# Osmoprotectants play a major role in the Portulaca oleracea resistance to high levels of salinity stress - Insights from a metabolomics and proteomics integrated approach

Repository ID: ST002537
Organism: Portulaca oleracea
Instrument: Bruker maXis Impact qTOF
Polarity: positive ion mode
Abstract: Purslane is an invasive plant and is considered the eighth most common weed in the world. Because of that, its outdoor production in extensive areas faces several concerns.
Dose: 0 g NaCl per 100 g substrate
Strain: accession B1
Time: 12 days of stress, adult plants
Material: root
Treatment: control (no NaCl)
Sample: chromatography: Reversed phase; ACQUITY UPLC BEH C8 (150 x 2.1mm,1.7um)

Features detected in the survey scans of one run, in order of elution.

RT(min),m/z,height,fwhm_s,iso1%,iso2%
9.42,407.3,8.6e2,6,-,-
9.42,285.0,1.8e3,3,-,-
9.43,954.7,8.8e2,8,-,-
9.44,925.7,8.8e2,4,-,-
9.44,719.8,8.4e2,7,-,-
9.45,461.4,1.0e3,14,-,-
9.46,307.2,2.4e3,7,-,-
9.46,762.6,1.3e3,7,-,-
9.46,425.4,1.1e3,9,-,-
9.46,671.6,9.3e2,13,-,-
9.47,442.5,1.5e3,6,-,-
9.47,675.6,1.1e3,14,-,-
9.48,327.2,1.9e3,9,-,-
9.48,810.1,9.4e2,12,-,-
9.49,984.2,1.0e3,22,-,-
9.49,316.9,8.3e2,5,-,-
9.50,430.9,9.1e2,3,-,-
9.50,509.8,8.7e2,3,-,-
9.51,781.1,9.3e2,9,-,-
9.51,623.1,8.7e2,7,-,-
9.52,448.4,1.1e3,16,-,-
9.52,661.8,9.3e2,6,-,-
9.52,442.5,2.1e3,3,-,-
9.52,664.5,9.4e2,19,-,-
9.52,601.5,8.3e2,9,-,-
9.53,307.2,1.9e3,3,-,-
9.53,327.2,1.6e3,10,-,-
9.53,354.3,1.1e3,33,-,-
9.53,722.5,1.0e3,4,-,-
9.53,443.5,1.0e3,15,-,-
9.53,452.4,9.6e2,5,-,-
9.54,301.1,1.6e3,17,-,-
9.54,955.2,9.2e2,11,-,-
9.55,327.2,1.6e3,10,-,-
9.55,838.6,8.6e2,10,-,-
9.55,954.7,8.5e2,15,-,-
9.56,550.6,8.4e2,18,-,-
9.57,442.5,2.5e3,3,-,-
9.57,425.4,1.8e3,14,-,-
9.58,447.4,2.5e3,15,-,-
9.58,365.4,2.4e3,11,-,-
9.58,836.3,1.0e3,18,-,-
9.58,438.4,9.1e2,11,-,-
9.58,426.4,8.5e2,3,-,-
9.58,359.3,8.2e2,7,-,-
9.59,430.9,1.4e3,4,-,-
9.60,452.5,1.4e3,5,-,-
9.60,463.4,1.1e3,15,-,-
9.60,489.8,1.1e3,3,-,-
9.60,925.7,9.7e2,8,-,-
9.60,492.9,8.6e2,7,-,-
9.61,362.9,1.2e3,7,-,-
9.61,739.2,9.6e2,20,-,-
9.62,778.6,8.5e2,5,-,-
9.62,307.2,2.5e3,3,-,-
9.62,482.4,1.2e3,73,-,-
9.63,436.5,1.7e3,7,-,-
9.63,739.5,9.3e2,16,-,-
9.63,360.3,9.1e2,8,-,-
9.64,700.8,9.5e2,20,-,-
9.65,294.9,2.6e3,4,-,-
9.65,777.9,9.3e2,20,-,-
9.65,1522.0,8.8e2,5,-,-
9.65,388.2,8.8e2,25,-,-
9.65,875.3,8.7e2,5,-,-
9.66,344.2,1.1e3,22,-,-
9.67,293.2,1.5e3,19,-,-
9.67,353.3,1.3e3,58,-,-
9.67,452.5,1.2e3,3,-,-
9.67,397.3,1.0e3,4,-,-
9.67,700.5,1.0e3,10,-,-
9.67,285.0,2.0e3,15,-,-
9.67,507.4,1.1e3,25,-,-
9.69,983.7,9.7e2,19,-,-
9.69,720.2,9.2e2,29,-,-
9.69,739.9,8.7e2,14,-,-
9.69,368.9,8.2e2,6,-,-
9.70,301.1,1.5e3,20,-,-
9.71,327.2,1.4e3,4,-,-
9.71,452.5,1.3e3,4,-,-
9.74,816.6,8.9e2,8,-,-
9.74,662.1,8.6e2,4,-,-
9.75,371.3,2.5e3,2,-,-
9.77,285.0,1.6e3,3,-,-
9.77,327.2,1.5e3,3,-,-
9.77,362.9,1.4e3,3,-,-
9.77,297.2,1.1e3,15,-,-
9.77,458.3,1.0e3,5,-,-
9.77,1012.7,8.4e2,10,-,-
9.77,307.2,2.5e3,12,-,-
9.77,549.4,9.2e2,5,-,-
9.77,506.9,9.0e2,4,-,-
9.77,925.7,8.3e2,4,-,-
9.78,430.9,1.1e3,7,-,-
9.79,327.2,1.5e3,2,-,-
9.79,926.2,1.1e3,7,-,-
9.79,897.1,8.4e2,10,-,-
9.80,452.5,1.2e3,4,-,-
9.80,1071.3,1.0e3,4,-,-
9.81,339.3,1.1e3,15,-,-
